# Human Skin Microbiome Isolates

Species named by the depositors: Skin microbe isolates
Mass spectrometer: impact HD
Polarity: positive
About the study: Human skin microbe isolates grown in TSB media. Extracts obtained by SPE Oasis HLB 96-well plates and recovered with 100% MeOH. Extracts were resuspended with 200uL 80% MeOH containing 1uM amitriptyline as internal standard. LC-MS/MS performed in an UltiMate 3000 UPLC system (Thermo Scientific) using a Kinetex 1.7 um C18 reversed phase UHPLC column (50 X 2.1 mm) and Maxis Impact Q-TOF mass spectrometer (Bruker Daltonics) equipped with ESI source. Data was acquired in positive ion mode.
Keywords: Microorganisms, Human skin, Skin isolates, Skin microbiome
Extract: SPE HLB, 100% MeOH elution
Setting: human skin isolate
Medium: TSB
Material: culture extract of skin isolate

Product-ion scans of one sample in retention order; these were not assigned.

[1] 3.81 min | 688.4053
* 70.026 (252)
* 116.040 (378)
* 183.126 (680)
* 211.124 (789)
* 217.114 (193)
* 222.105 (393)
* 229.136 (1000)
* 244.112 (251)
* 245.098 (311)
* 250.102 (777)
* 326.196 (708)
* 344.172 (206)
* 363.194 (553)
* 460.250 (196)

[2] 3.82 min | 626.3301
* 70.026 (55)
* 116.040 (104)
* 183.127 (527)
* 184.130 (66)
* 206.036 (143)
* 211.124 (385)
* 229.136 (96)
* 273.120 (1000)
* 274.123 (164)
* 301.117 (535)
* 302.119 (91)
* 326.196 (122)
* 398.175 (136)
* 623.031 (89)

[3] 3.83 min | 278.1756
* 91.019 (488)
* 105.037 (559)
* 117.039 (626)
* 155.060 (384)
* 178.055 (324)
* 179.062 (387)
* 191.064 (1000)
* 192.069 (242)
* 203.065 (278)
* 204.073 (325)
* 205.080 (534)
* 218.089 (649)
* 233.114 (712)
* 278.176 (353)

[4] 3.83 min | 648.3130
* 116.040 (58)
* 229.136 (157)
* 244.112 (129)
* 295.103 (116)
* 348.180 (96)
* 438.170 (68)
* 461.269 (65)
* 505.251 (108)
* 532.272 (93)
* 551.257 (223)
* 552.260 (61)
* 645.358 (281)
* 646.360 (147)
* 648.312 (1000)

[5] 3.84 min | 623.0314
* 116.040 (122)
* 183.127 (553)
* 206.036 (130)
* 211.124 (438)
* 229.137 (227)
* 273.120 (1000)
* 274.123 (125)
* 301.117 (563)
* 326.196 (234)
* 398.174 (165)
* 477.985 (135)
* 540.003 (367)
* 558.016 (105)
* 623.032 (357)

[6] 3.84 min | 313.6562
* 70.026 (66)
* 86.060 (31)
* 116.040 (182)
* 160.024 (39)
* 178.038 (140)
* 185.049 (91)
* 188.023 (116)
* 205.051 (49)
* 206.036 (332)
* 213.046 (47)
* 217.053 (34)
* 273.120 (1000)
* 274.122 (171)
* 301.116 (122)

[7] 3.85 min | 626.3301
* 70.026 (83)
* 116.040 (132)
* 183.127 (571)
* 206.035 (151)
* 211.124 (428)
* 229.136 (237)
* 273.120 (1000)
* 274.123 (166)
* 301.117 (478)
* 302.120 (88)
* 326.196 (132)
* 398.174 (132)
* 623.032 (455)
* 624.033 (105)

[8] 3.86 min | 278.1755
* 91.019 (438)
* 105.038 (536)
* 117.039 (637)
* 129.041 (232)
* 155.060 (425)
* 178.055 (277)
* 179.063 (290)
* 191.063 (1000)
* 203.065 (268)
* 204.072 (321)
* 205.080 (518)
* 218.089 (683)
* 233.114 (732)
* 278.176 (297)

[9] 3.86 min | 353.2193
* 70.026 (42)
* 110.039 (33)
* 120.051 (33)
* 123.025 (107)
* 137.082 (39)
* 179.094 (1000)
* 180.098 (121)
* 207.093 (53)
* 235.090 (434)
* 236.093 (78)
* 236.156 (38)
* 247.103 (74)
* 351.204 (104)
* 353.219 (79)

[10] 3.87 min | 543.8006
* 70.026 (317)
* 116.039 (979)
* 183.126 (301)
* 211.124 (194)
* 215.119 (289)
* 221.109 (154)
* 229.137 (1000)
* 233.120 (217)
* 261.120 (214)
* 266.113 (386)
* 280.130 (224)
* 282.073 (220)
* 296.089 (185)
* 324.085 (210)

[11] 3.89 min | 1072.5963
* 227.084 (178)
* 229.137 (131)
* 245.096 (167)
* 326.197 (141)
* 344.172 (1000)
* 345.175 (162)
* 383.221 (112)
* 583.323 (413)
* 584.323 (131)
* 594.315 (154)
* 823.424 (219)
* 824.427 (101)
* 926.503 (381)
* 927.506 (188)

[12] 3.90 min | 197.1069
* 70.027 (410)
* 72.042 (131)
* 98.026 (356)
* 98.945 (54)
* 100.043 (132)
* 123.060 (69)
* 124.082 (524)
* 125.086 (58)
* 141.111 (155)
* 153.040 (210)
* 154.047 (1000)
* 169.109 (420)
* 181.055 (70)
* 197.108 (487)

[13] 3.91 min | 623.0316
* 229.136 (129)
* 289.930 (75)
* 326.196 (97)
* 331.943 (99)
* 393.963 (211)
* 413.970 (135)
* 415.965 (120)
* 455.982 (189)
* 475.989 (215)
* 477.985 (380)
* 540.004 (977)
* 541.005 (105)
* 558.015 (314)
* 623.032 (1000)

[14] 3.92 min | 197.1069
* 70.026 (334)
* 72.043 (205)
* 98.026 (511)
* 100.046 (69)
* 108.037 (55)
* 124.083 (513)
* 127.057 (79)
* 141.111 (180)
* 153.041 (89)
* 154.048 (1000)
* 155.052 (80)
* 169.109 (382)
* 180.080 (64)
* 197.107 (362)

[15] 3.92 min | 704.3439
* 70.027 (111)
* 116.040 (162)
* 183.126 (435)
* 184.130 (70)
* 211.124 (493)
* 229.136 (323)
* 244.112 (140)
* 284.052 (111)
* 326.196 (252)
* 351.135 (1000)
* 352.137 (207)
* 379.132 (444)
* 380.135 (112)
* 476.188 (117)

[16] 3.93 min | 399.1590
* 167.036 (137)
* 185.049 (372)
* 186.052 (49)
* 195.034 (58)
* 213.046 (224)
* 214.050 (33)
* 248.102 (155)
* 249.104 (33)
* 266.113 (1000)
* 267.117 (211)
* 294.111 (23)

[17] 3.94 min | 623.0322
* 183.126 (62)
* 229.136 (79)
* 331.943 (107)
* 351.949 (77)
* 393.962 (208)
* 413.970 (131)
* 415.966 (139)
* 455.982 (200)
* 475.991 (214)
* 477.985 (369)
* 540.004 (1000)
* 541.007 (107)
* 558.015 (336)
* 623.032 (991)

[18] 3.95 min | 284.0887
* 120.050 (32)
* 130.973 (42)
* 140.021 (59)
* 148.987 (34)
* 167.036 (683)
* 168.039 (70)
* 181.055 (21)
* 185.048 (1000)
* 186.052 (110)
* 195.033 (87)
* 213.047 (221)
* 238.079 (212)
* 239.085 (22)

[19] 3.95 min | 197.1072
* 70.026 (461)
* 72.043 (94)
* 98.027 (496)
* 100.044 (63)
* 121.045 (54)
* 124.084 (429)
* 126.049 (50)
* 141.112 (110)
* 145.042 (54)
* 153.040 (176)
* 154.047 (1000)
* 155.051 (82)
* 169.110 (319)
* 197.107 (377)

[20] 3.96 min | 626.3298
* 70.026 (115)
* 116.040 (163)
* 183.127 (807)
* 188.023 (157)
* 206.036 (242)
* 211.124 (613)
* 229.136 (121)
* 273.120 (1000)
* 274.123 (184)
* 301.117 (643)
* 302.120 (122)
* 326.196 (175)
* 398.174 (224)
* 623.032 (312)

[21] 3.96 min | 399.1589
* 167.036 (121)
* 185.048 (306)
* 186.051 (44)
* 195.034 (59)
* 213.046 (208)
* 214.050 (39)
* 248.102 (162)
* 249.104 (28)
* 258.046 (27)
* 266.113 (1000)
* 267.117 (217)
* 268.119 (21)
* 294.110 (21)
* 325.130 (35)

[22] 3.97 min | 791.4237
* 183.127 (269)
* 211.123 (109)
* 229.136 (1000)
* 230.140 (141)
* 244.112 (78)
* 258.047 (69)
* 325.130 (696)
* 326.133 (128)
* 326.196 (91)
* 353.126 (577)
* 354.129 (125)
* 439.286 (150)
* 450.182 (132)
* 563.273 (101)

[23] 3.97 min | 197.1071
* 70.027 (454)
* 72.042 (224)
* 98.027 (430)
* 100.042 (85)
* 111.996 (60)
* 124.083 (570)
* 125.086 (58)
* 141.111 (224)
* 153.040 (123)
* 154.048 (1000)
* 155.057 (69)
* 169.109 (366)
* 180.081 (97)
* 197.107 (544)

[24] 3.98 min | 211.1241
* 70.027 (310)
* 72.007 (91)
* 86.061 (162)
* 98.026 (260)
* 114.061 (164)
* 130.970 (98)
* 138.099 (303)
* 154.048 (388)
* 167.037 (242)
* 168.043 (102)
* 169.052 (1000)
* 183.126 (234)
* 193.055 (727)
* 211.125 (448)

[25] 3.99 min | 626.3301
* 70.026 (102)
* 116.040 (150)
* 183.127 (788)
* 188.023 (164)
* 206.036 (253)
* 211.124 (525)
* 229.137 (96)
* 273.120 (1000)
* 274.123 (172)
* 301.117 (620)
* 302.120 (107)
* 326.196 (143)
* 398.174 (184)
* 623.032 (138)

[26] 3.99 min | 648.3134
* 217.100 (35)
* 229.136 (58)
* 244.111 (36)
* 251.119 (28)
* 296.089 (55)
* 324.087 (119)
* 348.179 (52)
* 438.169 (85)
* 439.174 (26)
* 505.250 (97)
* 506.250 (26)
* 551.258 (234)
* 552.260 (61)
* 648.312 (1000)

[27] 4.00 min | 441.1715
* 167.036 (136)
* 185.048 (362)
* 186.051 (45)
* 195.034 (64)
* 212.061 (80)
* 213.046 (307)
* 248.101 (106)
* 266.113 (1000)
* 267.117 (224)
* 280.130 (553)
* 281.133 (96)
* 294.109 (49)
* 296.089 (242)
* 297.092 (57)

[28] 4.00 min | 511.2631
* 70.027 (464)
* 116.040 (276)
* 120.051 (409)
* 171.125 (254)
* 206.037 (262)
* 229.137 (308)
* 245.102 (505)
* 266.111 (321)
* 273.119 (1000)
* 274.123 (258)
* 280.130 (755)
* 301.118 (382)
* 342.171 (271)
* 407.153 (366)

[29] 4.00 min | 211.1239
* 70.026 (163)
* 98.026 (205)
* 138.100 (200)
* 140.023 (124)
* 154.047 (224)
* 167.035 (229)
* 169.052 (974)
* 170.056 (126)
* 183.127 (120)
* 185.048 (119)
* 192.047 (97)
* 193.054 (1000)
* 194.059 (100)
* 211.125 (202)

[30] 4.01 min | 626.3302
* 70.026 (120)
* 116.040 (138)
* 183.127 (744)
* 188.024 (152)
* 206.036 (255)
* 211.124 (503)
* 229.136 (111)
* 273.120 (1000)
* 274.123 (159)
* 301.117 (573)
* 302.119 (98)
* 326.195 (137)
* 398.174 (166)
* 623.032 (309)

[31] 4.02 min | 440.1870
* 167.036 (118)
* 185.049 (332)
* 186.052 (39)
* 195.034 (63)
* 212.062 (32)
* 213.046 (262)
* 214.050 (33)
* 262.118 (28)
* 266.113 (309)
* 267.116 (45)
* 280.130 (1000)
* 281.133 (250)
* 296.090 (89)
* 308.127 (67)

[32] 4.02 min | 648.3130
* 116.040 (66)
* 183.127 (64)
* 211.124 (60)
* 217.100 (119)
* 229.136 (146)
* 244.111 (161)
* 251.121 (60)
* 296.091 (155)
* 324.087 (337)
* 438.168 (119)
* 505.251 (123)
* 551.258 (247)
* 552.259 (80)
* 648.312 (1000)

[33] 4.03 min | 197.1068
* 70.026 (323)
* 72.042 (169)
* 98.026 (563)
* 100.042 (121)
* 108.036 (205)
* 124.083 (440)
* 126.048 (73)
* 137.043 (106)
* 141.111 (174)
* 153.040 (125)
* 154.047 (1000)
* 155.052 (70)
* 169.108 (330)
* 197.106 (642)

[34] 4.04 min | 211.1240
* 70.027 (246)
* 86.060 (112)
* 98.026 (292)
* 114.060 (106)
* 138.100 (243)
* 154.048 (454)
* 167.037 (235)
* 169.052 (963)
* 170.055 (142)
* 183.126 (169)
* 185.048 (146)
* 192.045 (121)
* 193.054 (1000)
* 211.124 (298)

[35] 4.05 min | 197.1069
* 70.026 (251)
* 72.042 (92)
* 98.026 (427)
* 100.042 (140)
* 108.036 (103)
* 124.083 (360)
* 124.985 (59)
* 126.048 (60)
* 141.112 (146)
* 153.041 (143)
* 154.048 (1000)
* 155.052 (66)
* 169.110 (327)
* 197.107 (348)

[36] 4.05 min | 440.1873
* 167.035 (83)
* 185.048 (275)
* 186.052 (34)
* 195.034 (47)
* 213.046 (165)
* 214.050 (34)
* 224.063 (29)
* 262.118 (26)
* 280.130 (1000)
* 281.133 (247)
* 308.126 (64)
* 324.122 (23)

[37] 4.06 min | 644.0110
* 70.026 (150)
* 116.040 (146)
* 183.127 (358)
* 211.124 (215)
* 212.128 (97)
* 215.119 (89)
* 220.089 (85)
* 229.137 (345)
* 244.111 (81)
* 287.173 (1000)
* 288.175 (481)
* 315.169 (193)
* 316.170 (127)
* 326.197 (102)

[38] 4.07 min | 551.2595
* 147.049 (56)
* 167.036 (25)
* 185.048 (63)
* 195.034 (24)
* 213.046 (89)
* 244.112 (109)
* 264.098 (69)
* 280.130 (1000)
* 281.134 (225)
* 282.137 (22)
* 292.094 (31)
* 308.126 (281)
* 309.130 (69)

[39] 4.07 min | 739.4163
* 70.027 (54)
* 183.126 (225)
* 211.125 (137)
* 229.136 (1000)
* 230.140 (122)
* 236.122 (53)
* 273.120 (613)
* 274.123 (95)
* 301.116 (692)
* 302.119 (114)
* 398.174 (312)
* 399.178 (75)
* 439.286 (108)
* 644.011 (38)

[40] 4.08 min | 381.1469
* 77.001 (44)
* 95.015 (22)
* 105.001 (1000)
* 106.005 (99)
* 146.008 (129)
* 163.036 (41)
* 185.049 (31)
* 186.080 (42)
* 209.099 (21)
* 231.105 (211)
* 232.109 (28)
* 280.130 (34)
* 304.106 (102)
* 381.147 (152)

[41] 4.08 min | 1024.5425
* 245.097 (460)
* 295.152 (689)
* 355.153 (249)
* 373.163 (259)
* 392.211 (744)
* 455.261 (212)
* 511.290 (379)
* 539.284 (1000)
* 540.288 (302)
* 583.323 (520)
* 584.326 (258)
* 652.372 (753)
* 653.375 (308)
* 780.435 (213)

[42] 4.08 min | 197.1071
* 70.027 (369)
* 72.042 (142)
* 98.026 (381)
* 100.042 (106)
* 108.037 (69)
* 111.996 (97)
* 124.082 (453)
* 124.988 (67)
* 141.111 (134)
* 153.041 (166)
* 154.048 (1000)
* 169.109 (281)
* 180.078 (65)
* 197.108 (375)

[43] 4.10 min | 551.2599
* 147.050 (60)
* 167.036 (26)
* 185.049 (55)
* 213.047 (88)
* 244.112 (119)
* 264.098 (51)
* 280.130 (1000)
* 281.133 (219)
* 282.136 (27)
* 292.093 (22)
* 308.126 (286)
* 309.130 (72)
* 549.373 (26)

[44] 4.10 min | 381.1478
* 105.001 (1000)
* 106.005 (84)
* 110.038 (42)
* 116.040 (43)
* 146.009 (106)
* 153.029 (47)
* 163.038 (54)
* 186.081 (44)
* 209.097 (217)
* 231.105 (207)
* 237.094 (71)
* 280.128 (52)
* 304.106 (125)
* 381.147 (181)

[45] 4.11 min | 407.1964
* 70.027 (16)
* 110.039 (19)
* 116.041 (13)
* 153.077 (18)
* 197.107 (14)
* 308.109 (17)
* 310.178 (16)
* 338.175 (11)
* 350.126 (12)
* 351.131 (172)
* 352.135 (28)
* 405.216 (12)
* 405.247 (19)
* 407.196 (1000)

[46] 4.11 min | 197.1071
* 70.027 (399)
* 72.043 (76)
* 98.027 (473)
* 100.042 (102)
* 108.038 (74)
* 111.995 (73)
* 124.082 (311)
* 126.049 (89)
* 141.110 (140)
* 153.039 (168)
* 154.047 (1000)
* 155.051 (95)
* 169.110 (528)
* 197.107 (320)

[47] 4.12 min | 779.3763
* 70.026 (21)
* 198.103 (27)
* 226.100 (111)
* 229.136 (36)
* 280.130 (701)
* 281.133 (130)
* 308.127 (1000)
* 309.130 (214)
* 310.133 (29)
* 355.152 (60)
* 472.235 (155)
* 473.241 (40)

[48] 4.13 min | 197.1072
* 70.026 (409)
* 72.042 (168)
* 92.985 (49)
* 98.026 (547)
* 100.043 (74)
* 124.083 (463)
* 126.048 (96)
* 141.112 (205)
* 153.041 (162)
* 154.047 (1000)
* 155.049 (74)
* 169.109 (368)
* 180.080 (99)
* 197.108 (445)

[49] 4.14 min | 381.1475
* 70.026 (282)
* 105.001 (752)
* 167.037 (387)
* 185.049 (1000)
* 195.033 (248)
* 209.098 (293)
* 213.046 (713)
* 224.063 (985)
* 237.095 (186)
* 238.080 (885)
* 252.060 (216)
* 266.113 (523)
* 304.109 (203)
* 381.150 (160)

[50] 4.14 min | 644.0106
* 70.027 (407)
* 116.039 (596)
* 183.128 (553)
* 211.125 (537)
* 229.137 (1000)
* 280.133 (328)
* 292.154 (505)
* 417.205 (718)
* 418.210 (266)
* 495.253 (313)
* 531.275 (910)
* 532.281 (290)
* 641.303 (352)
* 644.016 (372)

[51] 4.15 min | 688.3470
* 70.026 (42)
* 116.040 (77)
* 183.127 (381)
* 184.130 (53)
* 211.124 (334)
* 212.128 (44)
* 229.136 (80)
* 268.057 (107)
* 326.196 (152)
* 335.139 (1000)
* 336.142 (195)
* 363.136 (429)
* 364.138 (106)
* 460.193 (99)

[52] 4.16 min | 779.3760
* 198.103 (26)
* 211.123 (26)
* 226.100 (129)
* 229.137 (69)
* 230.095 (31)
* 280.130 (739)
* 281.133 (126)
* 308.127 (1000)
* 309.130 (186)
* 326.195 (27)
* 355.150 (54)
* 455.208 (28)
* 472.236 (169)
* 473.240 (38)

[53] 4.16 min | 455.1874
* 167.036 (105)
* 185.048 (287)
* 186.053 (38)
* 195.034 (53)
* 212.062 (104)
* 213.046 (257)
* 214.051 (35)
* 262.119 (47)
* 280.130 (1000)
* 281.133 (256)
* 296.089 (293)
* 297.092 (66)
* 308.127 (55)
* 324.087 (51)

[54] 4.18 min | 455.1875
* 167.036 (121)
* 185.048 (298)
* 186.053 (36)
* 195.033 (75)
* 212.062 (91)
* 213.047 (246)
* 214.049 (47)
* 224.062 (31)
* 262.118 (36)
* 280.130 (1000)
* 281.133 (246)
* 296.090 (192)
* 297.093 (53)
* 308.126 (65)

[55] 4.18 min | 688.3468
* 70.026 (51)
* 116.039 (76)
* 183.127 (419)
* 184.129 (63)
* 211.124 (374)
* 212.127 (56)
* 229.137 (131)
* 268.056 (116)
* 326.196 (181)
* 335.140 (1000)
* 336.142 (263)
* 363.135 (454)
* 364.138 (126)
* 460.193 (108)

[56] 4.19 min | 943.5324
* 129.026 (127)
* 140.991 (188)
* 147.039 (122)
* 189.140 (99)
* 203.160 (206)
* 217.175 (118)
* 221.170 (113)
* 247.189 (122)
* 405.344 (149)
* 423.356 (1000)
* 424.359 (304)
* 441.367 (985)
* 442.371 (297)
* 599.393 (132)

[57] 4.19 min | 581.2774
* 215.119 (381)
* 324.197 (278)
* 395.687 (221)
* 437.268 (167)
* 467.217 (220)
* 508.737 (337)
* 509.239 (281)
* 523.234 (205)
* 531.742 (1000)
* 532.243 (516)
* 532.745 (233)
* 566.333 (201)
* 579.348 (234)
* 581.277 (891)

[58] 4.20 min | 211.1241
* 70.027 (272)
* 86.060 (78)
* 98.026 (267)
* 114.060 (139)
* 121.046 (264)
* 122.054 (1000)
* 127.059 (48)
* 138.099 (260)
* 153.039 (83)
* 154.048 (349)
* 169.052 (159)
* 183.126 (146)
* 197.085 (64)
* 211.123 (194)

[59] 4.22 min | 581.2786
* 70.026 (334)
* 215.118 (508)
* 229.136 (650)
* 297.111 (974)
* 324.197 (377)
* 395.691 (367)
* 508.737 (396)
* 509.237 (400)
* 531.742 (1000)
* 532.244 (700)
* 532.744 (473)
* 566.334 (331)
* 579.347 (716)
* 581.278 (905)

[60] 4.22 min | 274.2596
* 70.026 (57)
* 88.040 (109)
* 91.020 (33)
* 105.036 (22)
* 106.053 (59)
* 120.051 (33)
* 130.975 (27)
* 155.055 (26)
* 161.046 (34)
* 191.067 (24)
* 218.092 (49)
* 230.232 (27)
* 256.247 (185)
* 274.259 (1000)

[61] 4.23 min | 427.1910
* 167.037 (123)
* 185.049 (382)
* 186.053 (49)
* 195.035 (74)
* 212.062 (75)
* 213.046 (244)
* 214.048 (47)
* 224.063 (24)
* 252.061 (45)
* 262.118 (40)
* 268.092 (79)
* 280.130 (1000)
* 281.133 (251)
* 308.127 (38)

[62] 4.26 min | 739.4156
* 70.026 (52)
* 183.127 (146)
* 206.035 (46)
* 211.124 (119)
* 229.136 (1000)
* 230.139 (113)
* 273.120 (285)
* 292.094 (47)
* 301.116 (338)
* 302.119 (60)
* 398.174 (189)
* 399.177 (73)
* 439.285 (72)
* 644.013 (91)

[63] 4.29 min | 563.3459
* 133.068 (163)
* 177.009 (405)
* 237.205 (171)
* 310.207 (247)
* 385.245 (241)
* 413.240 (1000)
* 414.242 (270)
* 456.281 (132)
* 466.269 (227)
* 467.267 (101)
* 484.280 (343)
* 485.282 (111)
* 561.336 (182)
* 563.351 (352)

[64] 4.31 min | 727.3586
* 116.040 (82)
* 183.127 (412)
* 184.129 (56)
* 211.124 (418)
* 212.128 (52)
* 229.136 (82)
* 307.071 (108)
* 326.196 (185)
* 327.198 (43)
* 374.152 (1000)
* 375.155 (242)
* 402.149 (394)
* 403.152 (114)
* 499.204 (72)

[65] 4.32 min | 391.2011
* 70.026 (53)
* 86.061 (60)
* 110.041 (77)
* 120.052 (43)
* 133.005 (46)
* 147.090 (36)
* 183.129 (40)
* 190.070 (32)
* 196.186 (67)
* 197.105 (95)
* 243.132 (40)
* 315.118 (58)
* 389.214 (461)
* 391.202 (1000)

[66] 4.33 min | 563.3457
* 133.069 (133)
* 177.009 (292)
* 280.131 (131)
* 308.247 (155)
* 310.207 (253)
* 385.243 (230)
* 413.239 (1000)
* 414.244 (304)
* 456.282 (175)
* 466.271 (197)
* 484.279 (467)
* 485.283 (162)
* 561.333 (215)
* 563.350 (255)

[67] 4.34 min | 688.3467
* 116.040 (106)
* 183.127 (592)
* 184.130 (68)
* 211.124 (533)
* 212.127 (87)
* 229.136 (80)
* 250.045 (59)
* 268.057 (288)
* 326.196 (178)
* 335.140 (1000)
* 336.142 (226)
* 363.136 (559)
* 364.139 (150)
* 460.192 (123)

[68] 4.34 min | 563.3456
* 177.009 (292)
* 237.204 (180)
* 308.244 (125)
* 310.208 (254)
* 385.243 (245)
* 413.239 (1000)
* 414.242 (294)
* 456.283 (181)
* 462.255 (119)
* 466.269 (235)
* 484.279 (491)
* 485.282 (166)
* 561.327 (254)
* 563.351 (187)

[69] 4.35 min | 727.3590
* 116.039 (73)
* 183.126 (369)
* 184.129 (46)
* 211.124 (438)
* 212.127 (61)
* 229.136 (74)
* 307.070 (101)
* 326.195 (220)
* 327.200 (34)
* 374.153 (1000)
* 375.155 (249)
* 402.148 (410)
* 403.151 (104)
* 499.206 (71)

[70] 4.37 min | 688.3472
* 116.040 (118)
* 183.127 (607)
* 184.130 (74)
* 211.124 (491)
* 212.127 (64)
* 229.137 (70)
* 250.045 (69)
* 268.057 (332)
* 326.196 (148)
* 335.140 (1000)
* 336.143 (201)
* 363.136 (506)
* 364.139 (134)
* 460.193 (100)

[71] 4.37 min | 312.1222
* 140.022 (42)
* 167.036 (589)
* 168.040 (80)
* 181.054 (41)
* 185.049 (1000)
* 186.052 (131)
* 194.050 (29)
* 195.034 (86)
* 213.046 (268)
* 214.049 (34)
* 248.102 (164)
* 249.105 (26)
* 266.114 (533)
* 267.116 (72)

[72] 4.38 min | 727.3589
* 116.040 (91)
* 183.127 (434)
* 184.129 (56)
* 211.124 (413)
* 212.126 (54)
* 229.137 (59)
* 307.070 (120)
* 326.196 (221)
* 327.198 (50)
* 374.153 (1000)
* 375.155 (284)
* 402.149 (462)
* 403.152 (102)
* 499.205 (76)

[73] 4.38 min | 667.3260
* 167.037 (29)
* 185.048 (40)
* 213.047 (62)
* 229.135 (42)
* 245.114 (21)
* 263.124 (35)
* 264.098 (1000)
* 265.101 (167)
* 280.132 (26)
* 292.094 (914)
* 293.097 (210)
* 295.154 (25)
* 360.182 (49)
* 473.271 (52)

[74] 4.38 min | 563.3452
* 177.010 (213)
* 237.204 (158)
* 282.213 (127)
* 310.207 (242)
* 385.246 (170)
* 413.240 (1000)
* 414.244 (279)
* 456.284 (184)
* 462.253 (174)
* 466.268 (229)
* 484.279 (481)
* 485.282 (158)
* 561.331 (412)
* 563.354 (428)

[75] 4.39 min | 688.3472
* 70.027 (59)
* 116.040 (115)
* 183.127 (569)
* 184.130 (78)
* 211.124 (462)
* 212.127 (64)
* 229.137 (76)
* 268.057 (308)
* 326.196 (134)
* 335.140 (1000)
* 336.142 (206)
* 363.136 (512)
* 364.139 (120)
* 460.193 (100)

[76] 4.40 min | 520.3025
* 130.021 (158)
* 131.017 (177)
* 173.998 (124)
* 177.010 (1000)
* 235.188 (297)
* 237.203 (116)
* 239.166 (129)
* 282.213 (250)
* 310.207 (330)
* 324.242 (316)
* 356.216 (114)
* 385.243 (301)
* 413.239 (343)
* 502.290 (205)

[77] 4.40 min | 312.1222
* 140.022 (39)
* 167.036 (598)
* 168.039 (77)
* 181.053 (40)
* 185.048 (1000)
* 186.052 (132)
* 194.050 (30)
* 195.033 (71)
* 213.046 (276)
* 214.049 (32)
* 248.102 (165)
* 266.113 (567)
* 267.117 (71)
* 312.122 (28)

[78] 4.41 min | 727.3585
* 116.040 (94)
* 183.127 (439)
* 184.131 (49)
* 211.124 (481)
* 212.129 (84)
* 229.135 (78)
* 307.071 (137)
* 326.197 (240)
* 327.199 (72)
* 374.153 (1000)
* 375.155 (252)
* 402.149 (504)
* 403.152 (137)
* 499.204 (66)

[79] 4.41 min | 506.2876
* 131.016 (178)
* 133.068 (217)
* 177.010 (900)
* 235.188 (250)
* 237.203 (228)
* 282.213 (242)
* 310.212 (292)
* 328.220 (294)
* 356.216 (1000)
* 357.220 (267)
* 368.215 (175)
* 385.241 (180)
* 399.260 (182)
* 427.257 (478)

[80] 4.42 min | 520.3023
* 130.021 (164)
* 131.016 (220)
* 161.997 (128)
* 173.998 (149)
* 177.010 (1000)
* 235.188 (285)
* 239.166 (123)
* 282.213 (262)
* 310.207 (337)
* 324.242 (277)
* 385.243 (291)
* 413.240 (338)
* 414.242 (112)
* 502.289 (157)

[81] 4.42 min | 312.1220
* 140.022 (47)
* 167.036 (573)
* 168.039 (68)
* 181.053 (56)
* 185.049 (1000)
* 186.051 (107)
* 194.049 (31)
* 195.034 (87)
* 213.046 (241)
* 214.050 (29)
* 248.102 (156)
* 249.106 (29)
* 266.113 (515)
* 267.117 (61)

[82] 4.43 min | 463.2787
* 109.070 (198)
* 131.983 (247)
* 161.998 (237)
* 235.187 (384)
* 237.203 (283)
* 239.166 (272)
* 282.212 (321)
* 310.207 (296)
* 324.242 (439)
* 328.219 (945)
* 329.221 (213)
* 356.215 (1000)
* 357.218 (228)
* 445.266 (419)

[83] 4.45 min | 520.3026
* 130.022 (203)
* 131.016 (229)
* 161.998 (123)
* 173.999 (151)
* 177.010 (1000)
* 235.187 (294)
* 237.203 (117)
* 239.166 (154)
* 282.214 (238)
* 310.207 (351)
* 324.242 (282)
* 385.243 (271)
* 413.239 (318)
* 502.292 (136)

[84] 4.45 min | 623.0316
* 289.930 (83)
* 331.943 (110)
* 351.950 (86)
* 393.962 (230)
* 413.970 (135)
* 415.966 (137)
* 455.982 (173)
* 457.978 (61)
* 475.989 (229)
* 477.986 (372)
* 540.004 (1000)
* 541.006 (103)
* 558.015 (317)
* 623.031 (871)

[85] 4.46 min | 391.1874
* 154.990 (47)
* 211.058 (270)
* 212.063 (51)
* 227.055 (48)
* 318.117 (100)
* 335.120 (183)
* 359.158 (434)
* 360.163 (113)
* 361.160 (43)
* 374.182 (822)
* 375.186 (304)
* 376.181 (77)
* 389.218 (56)
* 391.188 (1000)

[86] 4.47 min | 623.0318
* 289.930 (78)
* 331.944 (144)
* 351.949 (106)
* 393.963 (249)
* 413.969 (165)
* 415.966 (160)
* 455.982 (199)
* 457.978 (61)
* 475.989 (256)
* 477.985 (395)
* 540.003 (1000)
* 541.006 (113)
* 558.015 (318)
* 623.032 (913)

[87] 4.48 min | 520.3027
* 130.021 (110)
* 131.016 (199)
* 161.997 (86)
* 177.009 (1000)
* 178.011 (78)
* 235.188 (146)
* 237.204 (103)
* 282.211 (172)
* 310.208 (235)
* 324.241 (191)
* 385.243 (198)
* 413.239 (234)
* 414.243 (99)
* 502.291 (147)

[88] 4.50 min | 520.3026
* 130.021 (159)
* 131.017 (187)
* 161.997 (114)
* 177.009 (1000)
* 178.012 (90)
* 235.188 (175)
* 237.203 (103)
* 239.165 (93)
* 282.213 (221)
* 310.208 (262)
* 324.242 (203)
* 385.243 (218)
* 413.240 (218)
* 502.290 (125)

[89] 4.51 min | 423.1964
* 130.972 (34)
* 148.986 (28)
* 167.036 (80)
* 185.048 (252)
* 186.052 (38)
* 195.034 (63)
* 213.047 (180)
* 214.050 (33)
* 224.063 (22)
* 262.119 (27)
* 280.130 (1000)
* 281.133 (225)
* 308.126 (48)

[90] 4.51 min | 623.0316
* 289.930 (67)
* 331.942 (114)
* 351.949 (77)
* 393.962 (215)
* 413.970 (131)
* 415.966 (123)
* 455.982 (190)
* 457.977 (55)
* 475.990 (224)
* 477.985 (387)
* 540.003 (979)
* 541.005 (101)
* 558.015 (321)
* 623.032 (1000)

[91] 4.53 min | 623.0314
* 289.930 (68)
* 331.942 (109)
* 351.950 (83)
* 393.962 (231)
* 413.970 (139)
* 415.965 (140)
* 455.981 (212)
* 457.978 (60)
* 475.989 (237)
* 477.985 (416)
* 540.003 (1000)
* 541.006 (113)
* 558.014 (314)
* 623.031 (1000)
